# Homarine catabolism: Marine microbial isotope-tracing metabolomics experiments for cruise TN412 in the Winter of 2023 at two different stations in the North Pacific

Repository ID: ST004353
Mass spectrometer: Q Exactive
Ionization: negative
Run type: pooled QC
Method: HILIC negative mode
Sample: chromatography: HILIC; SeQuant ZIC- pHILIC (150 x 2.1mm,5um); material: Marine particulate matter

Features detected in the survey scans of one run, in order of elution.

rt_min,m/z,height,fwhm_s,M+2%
11.42,237.124,1.1e5,51,-
11.42,217.030,9.4e4,4,-
11.42,119.946,8.1e4,6,-
11.42,135.894,6.8e4,6,-
11.42,305.088,6.1e4,5,-
11.42,162.842,6.0e4,4,-
11.42,328.169,4.8e4,3,-
11.42,182.930,4.2e4,11,-
11.42,209.934,4.1e4,4,-
11.42,136.877,3.8e4,4,-
11.42,199.805,3.7e4,4,-
11.42,110.925,3.7e4,3,-
11.42,130.956,3.7e4,6,-
11.42,112.922,3.6e4,4,-
11.42,163.043,3.2e4,5,-
11.42,232.925,3.2e4,6,-
11.42,189.077,3.1e4,9,-
11.42,136.862,2.9e4,5,-
11.42,293.177,2.6e4,11,-
11.42,128.034,2.0e4,30,-
11.44,85.028,1.4e5,9,-
11.44,197.808,7.4e4,6,-
11.44,108.936,5.7e4,9,-
11.44,170.833,4.9e4,9,-
11.44,143.071,2.8e4,13,-
11.44,114.935,2.2e4,10,-
11.45,283.265,1.4e5,196,-
11.45,74.961,8.7e4,11,-
11.45,174.909,4.2e4,10,-
11.45,224.013,3.2e4,10,-
11.47,76.958,4.1e4,8,-
11.47,240.881,3.4e4,8,-
11.47,235.082,3.0e4,8,-
11.49,228.070,2.6e4,9,-
11.50,115.039,1.3e5,12,-
11.50,145.050,4.2e4,9,-
11.50,196.900,3.0e4,9,-
11.50,114.934,2.0e4,8,-
11.52,109.040,1.3e5,6,-
11.52,83.024,1.3e5,4,-
11.52,107.035,1.2e5,4,-
11.52,243.099,8.8e4,10,-
11.52,65.013,8.7e4,15,-
11.52,91.029,7.7e4,6,-
11.52,146.965,4.0e4,14,-
11.52,125.899,2.7e4,9,-
11.52,175.061,2.6e4,9,-
11.52,133.032,1.8e4,14,-
11.54,283.630,3.6e4,34,-
11.54,95.024,3.4e4,5,-
11.54,168.049,3.2e4,9,-
11.55,123.901,7.1e4,29,-
11.55,262.908,4.6e4,34,-
11.55,140.933,2.9e4,8,-
11.55,95.985,2.5e4,13,-
11.55,239.113,2.1e4,7,-
11.57,255.233,2.3e5,221,-
11.57,138.941,5.1e4,25,-
11.57,135.970,4.1e4,11,-
11.57,239.140,3.7e4,10,-
11.57,205.071,2.8e4,7,-
11.58,346.872,5.2e4,11,-
11.58,172.916,5.0e4,26,-
11.58,180.958,4.8e4,10,-
11.58,115.920,3.8e4,8,-
11.58,178.933,3.5e4,9,-
11.60,146.024,3.4e4,13,-
11.60,212.017,3.3e4,28,-
11.60,212.874,3.1e4,37,-
11.61,214.080,1.4e5,134,-
11.63,96.976,1.9e5,7,-
11.63,88.987,1.4e5,47,-
11.63,192.988,2.8e4,6,-
11.65,195.051,9.2e4,10,-
11.66,88.039,9.6e4,10,-
11.66,318.096,6.3e4,12,-
11.68,171.006,8.6e4,11,-
11.68,77.968,8.4e4,16,-
11.68,235.953,6.7e4,23,-
11.68,199.170,3.4e4,20,-
11.69,156.954,8.1e4,14,-
11.69,210.913,7.2e4,16,-
11.69,170.996,6.3e4,37,-
11.69,228.915,5.0e4,15,-
11.69,364.889,4.1e4,8,-
11.69,113.023,4.1e4,21,-
11.69,195.906,3.5e4,8,-
11.69,74.024,3.3e4,6,-
11.69,78.958,3.2e4,8,-
11.69,189.076,2.9e4,7,-
11.71,310.903,2.4e5,8,-
11.71,286.912,2.3e5,11,-
11.71,194.906,2.1e5,18,-
11.71,155.946,1.9e5,12,-
11.71,292.892,1.8e5,9,-
11.71,154.061,1.4e5,12,-
11.71,233.924,1.2e5,8,-
11.71,209.934,8.2e4,11,-
11.71,150.937,7.5e4,24,-
11.71,234.921,6.8e4,8,-
11.71,332.885,6.7e4,5,-
11.71,313.932,5.9e4,11,-
11.71,250.907,5.5e4,6,-
11.71,195.939,5.0e4,11,-
11.71,136.936,4.9e4,12,-
11.71,370.869,3.9e4,5,-
11.71,190.931,3.9e4,6,-
11.71,316.879,3.6e4,12,-
11.71,227.043,3.2e4,26,-
11.71,341.110,2.8e4,10,-
11.71,211.280,2.4e4,18,-
11.72,288.909,1.3e5,10,-
11.72,78.966,9.4e4,15,-
11.72,61.005,6.7e4,11,-
11.72,293.891,4.9e4,6,-
11.72,143.034,4.5e4,11,-
11.72,98.951,3.2e4,10,-
11.74,61.002,1.3e5,8,-
11.74,234.932,1.0e5,19,-
11.74,171.138,4.4e4,50,-
11.74,300.904,3.6e4,6,-
11.74,116.961,3.5e4,15,-
11.74,187.061,3.5e4,34,-
11.74,294.888,2.8e4,8,-
11.76,165.040,2.1e5,12,-
11.76,406.903,8.5e4,22,-
11.76,96.984,8.4e4,17,-
11.76,311.902,4.6e4,9,-
11.77,134.972,1.4e5,17,-
11.77,216.922,5.1e4,12,-
11.77,256.236,5.0e4,35,-
11.77,206.046,4.9e4,12,-
11.77,176.929,4.5e4,17,-
11.79,163.061,4.5e4,12,-
11.79,128.034,3.9e4,6,-
11.79,339.905,3.8e4,9,-
11.80,328.925,5.1e4,28,-
11.80,61.009,4.4e4,27,-
11.82,193.014,3.6e4,11,-
11.82,159.066,3.3e4,22,-
11.82,168.050,3.2e4,25,-
11.82,125.899,2.3e4,11,-
11.83,61.017,8.3e4,8,-
11.83,239.140,3.0e4,8,-
11.85,178.036,2.0e5,12,-
11.85,321.050,4.5e4,9,-
11.85,284.268,3.7e4,16,-
11.85,163.999,3.6e4,9,-
11.85,196.936,2.4e4,7,-
11.87,214.081,1.2e5,8,-
11.87,211.037,6.0e4,11,-
11.88,79.956,8.9e4,13,-
11.88,61.027,5.9e4,34,-
11.88,235.121,5.1e4,19,-
11.88,146.965,2.9e4,21,-
11.90,293.177,2.9e4,9,-
11.91,130.027,6.4e4,13,-
11.91,138.032,4.1e4,8,-
11.91,180.958,3.7e4,22,-
11.91,127.025,3.6e4,9,-
11.91,211.280,3.0e4,14,-
11.93,101.023,7.9e4,19,-
11.93,182.931,3.1e4,15,-
11.93,222.970,2.0e4,6,-
11.94,61.002,1.8e5,5,-
11.99,61.005,6.1e4,12,-
11.99,239.140,3.4e4,7,-
12.01,114.935,3.0e4,10,-
12.04,86.024,3.3e4,40,-
12.04,129.019,2.0e4,6,-
12.05,61.008,4.1e4,22,-
12.07,214.081,1.0e5,9,-
12.07,145.050,5.8e4,11,-
12.08,167.043,1.2e5,14,-
12.08,127.050,7.0e4,13,-
12.08,280.104,6.6e4,7,-
12.08,345.012,5.6e4,9,-
12.08,146.058,4.8e4,12,-
12.10,276.102,1.4e5,9,-
12.10,557.134,6.9e4,8,-
12.10,311.036,6.2e4,14,-
12.10,146.024,5.2e4,19,-
12.10,207.036,4.1e4,14,-
12.10,327.010,2.9e4,10,-
12.10,293.177,2.6e4,8,-
12.11,339.905,4.5e4,80,-
12.11,435.124,3.1e4,5,-
12.11,319.027,3.0e4,7,-
12.13,61.002,1.2e5,7,-
12.13,195.051,1.1e5,14,-
12.13,535.152,6.6e4,8,-
12.13,290.058,5.0e4,11,-
12.13,191.056,4.7e4,15,-
12.13,275.099,4.5e4,11,-
12.13,78.966,4.0e4,16,-
12.13,227.043,3.2e4,20,-
12.14,269.077,1.0e5,11,-
12.14,305.028,6.4e4,13,-
12.14,331.115,4.8e4,9,-
12.14,128.034,4.6e4,15,-
